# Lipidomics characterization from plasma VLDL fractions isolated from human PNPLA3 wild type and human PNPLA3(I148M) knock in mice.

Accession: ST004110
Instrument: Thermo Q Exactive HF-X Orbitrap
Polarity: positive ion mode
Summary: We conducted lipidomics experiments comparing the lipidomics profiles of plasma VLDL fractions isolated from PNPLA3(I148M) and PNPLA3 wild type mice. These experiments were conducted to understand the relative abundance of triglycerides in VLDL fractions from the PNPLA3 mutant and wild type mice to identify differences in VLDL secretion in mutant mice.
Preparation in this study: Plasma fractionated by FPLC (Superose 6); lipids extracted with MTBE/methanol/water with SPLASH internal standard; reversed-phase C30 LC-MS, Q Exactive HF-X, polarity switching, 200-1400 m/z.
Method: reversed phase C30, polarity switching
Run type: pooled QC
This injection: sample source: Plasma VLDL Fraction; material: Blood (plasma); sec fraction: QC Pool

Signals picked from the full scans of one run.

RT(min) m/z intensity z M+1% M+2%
20.35 858.7608 2.8e5 - - -
20.35 432.2795 2.6e5 - - -
20.35 589.6024 2.3e5 - - -
20.35 517.2556 2.2e5 - - -
20.35 218.8200 2.0e5 - - -
20.36 959.8453 5.9e5 - - -
20.36 214.2364 5.1e5 - - -
20.36 944.8271 4.4e5 - - -
20.36 372.1010 3.3e5 - - -
20.37 684.2029 2.7e5 - - -
20.37 782.6935 2.0e5 - - -
20.38 717.6677 1.9e5 - - -
20.38 896.7191 8.1e5 - - -
20.38 882.3692 7.8e5 1 64 -
20.38 946.8405 5.3e5 - - -
20.38 855.7319 5.2e5 - - -
20.38 932.8211 4.5e5 - - -
20.38 868.2901 4.4e5 - - -
20.38 852.7825 3.5e5 - - -
20.38 480.1567 2.6e5 - - -
20.40 363.3099 2.4e5 - - -
20.40 265.1318 2.3e5 - - -
20.40 888.8481 1.9e5 - - -
20.41 214.2474 2.4e5 - - -
20.41 933.8250 2.2e5 - - -
20.42 226.9511 3.4e5 - - -
20.43 635.5773 2.6e5 - - -
20.43 723.5108 2.2e5 - - -
20.43 591.5646 2.0e5 - - -
20.43 593.4927 1.9e5 - - -
20.44 674.6182 3.0e5 - - -
20.45 931.7714 6.5e5 1 74 -
20.46 781.6913 6.9e5 - - -
20.46 565.4613 2.6e5 - - -
20.46 745.6965 2.0e5 - - -
20.46 343.1722 1.9e5 - - -
20.46 976.8318 1.0e6 1 73 -
20.46 666.6014 4.8e5 - - -
20.46 561.5712 2.1e5 - - -
20.46 764.7051 1.9e5 - - -
